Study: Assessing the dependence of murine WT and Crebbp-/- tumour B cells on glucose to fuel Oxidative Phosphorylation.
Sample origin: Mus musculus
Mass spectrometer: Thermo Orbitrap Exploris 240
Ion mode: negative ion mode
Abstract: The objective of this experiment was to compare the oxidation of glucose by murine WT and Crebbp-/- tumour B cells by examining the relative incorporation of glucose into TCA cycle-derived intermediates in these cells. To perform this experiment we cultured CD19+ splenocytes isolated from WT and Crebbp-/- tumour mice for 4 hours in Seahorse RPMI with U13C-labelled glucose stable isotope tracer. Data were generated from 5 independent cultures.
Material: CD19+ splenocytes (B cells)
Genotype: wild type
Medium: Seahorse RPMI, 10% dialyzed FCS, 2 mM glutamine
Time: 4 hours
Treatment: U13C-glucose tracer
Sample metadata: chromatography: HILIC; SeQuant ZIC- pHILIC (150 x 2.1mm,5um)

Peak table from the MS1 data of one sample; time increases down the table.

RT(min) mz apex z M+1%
7.32 693.180 5.5e4 - -
7.32 577.097 5.4e4 - -
7.32 208.017 4.0e4 - -
7.32 147.045 3.9e4 - -
7.32 189.132 3.0e4 - -
7.33 607.107 1.8e5 - -
7.33 273.000 1.4e5 - -
7.33 479.924 1.1e5 - -
7.33 796.213 6.7e4 - -
7.33 240.143 4.3e4 - -
7.33 484.087 3.8e4 - -
7.33 224.028 3.6e4 - -
7.35 732.122 1.3e5 - -
7.35 286.978 1.0e5 - -
7.35 586.128 8.3e4 - -
7.35 272.007 6.7e4 - -
7.35 400.950 6.0e4 - -
7.35 403.943 3.8e4 - -
7.35 808.118 3.5e4 - -
7.36 835.154 2.3e5 - -
7.36 401.946 2.3e5 - -
7.36 460.110 1.9e5 - -
7.36 316.034 1.8e5 - -
7.36 140.072 1.5e5 - -
7.36 419.957 1.0e5 - -
7.36 523.029 8.7e4 - -
7.36 712.135 7.4e4 - -
7.36 179.035 5.0e4 - -
7.36 169.051 4.9e4 - -
7.36 323.969 3.7e4 - -
7.38 341.979 6.7e4 - -
7.38 793.046 6.5e4 - -
7.38 312.087 3.6e4 - -
7.39 854.625 8.7e4 2 55
7.39 837.150 6.5e4 - -
7.39 792.118 6.1e4 1 62
7.39 124.012 5.8e4 - -
7.39 711.142 5.6e4 - -
7.39 435.929 4.7e4 - -
7.39 885.587 4.1e4 2 107
7.39 865.616 3.8e4 - -
7.41 874.096 5.5e5 1 33
7.41 125.011 5.2e5 - -
7.41 646.048 3.1e5 1 14
7.41 771.063 2.5e5 1 22
7.41 125.007 2.1e5 - -
7.41 811.588 1.1e5 1 58
7.41 374.037 9.9e4 - -
7.41 822.579 6.3e4 - -
7.41 874.597 6.2e4 - -
7.41 836.156 5.9e4 - -
7.41 165.021 5.2e4 - -
7.41 124.026 3.2e4 - -
7.41 83.232 3.0e4 - -
7.42 79.957 2.6e5 - -
7.42 124.010 1.8e5 1 14
7.42 896.078 1.3e5 1 22
7.42 885.086 8.2e4 1 53
7.42 124.011 7.2e4 - -
7.42 536.997 5.5e4 - -
7.42 250.021 5.4e4 - -
7.42 402.946 4.7e4 - -
7.42 812.090 4.7e4 2 142
7.42 123.988 3.0e4 - -
7.44 521.033 5.0e5 1 10
7.44 710.139 3.0e5 - -
7.44 130.051 2.9e5 - -
7.44 125.004 9.0e4 - -
7.44 587.119 8.2e4 - -
7.44 298.024 4.0e4 - -
7.44 304.071 4.0e4 - -
7.44 286.010 4.0e4 - -
7.44 76.040 3.1e4 - -
7.46 585.125 4.6e5 - -
7.46 506.218 9.8e4 - -
7.46 411.984 9.2e4 - -
7.46 300.039 6.1e4 - -
7.47 175.025 2.7e5 - -
7.47 165.058 1.0e5 - -
7.47 396.018 9.5e4 - -
7.47 857.137 9.0e4 1 31
7.47 304.980 7.3e4 - -
7.47 414.064 6.7e4 - -
7.47 174.017 4.9e4 - -
7.47 289.002 4.7e4 - -
7.47 213.150 3.2e4 - -
7.49 543.015 1.2e5 - -
7.49 396.006 7.2e4 - -
7.49 668.031 7.1e4 - -
7.49 220.179 4.8e4 - -
7.49 818.196 3.5e4 - -
7.49 379.146 3.4e4 - -
7.49 461.113 3.0e4 - -
7.50 310.091 6.4e5 - -
7.50 418.001 1.5e5 - -
7.50 318.096 1.4e5 - -
7.50 171.006 1.0e5 - -
7.50 492.042 7.0e4 - -
7.50 309.088 4.1e4 - -
7.50 608.110 3.5e4 - -
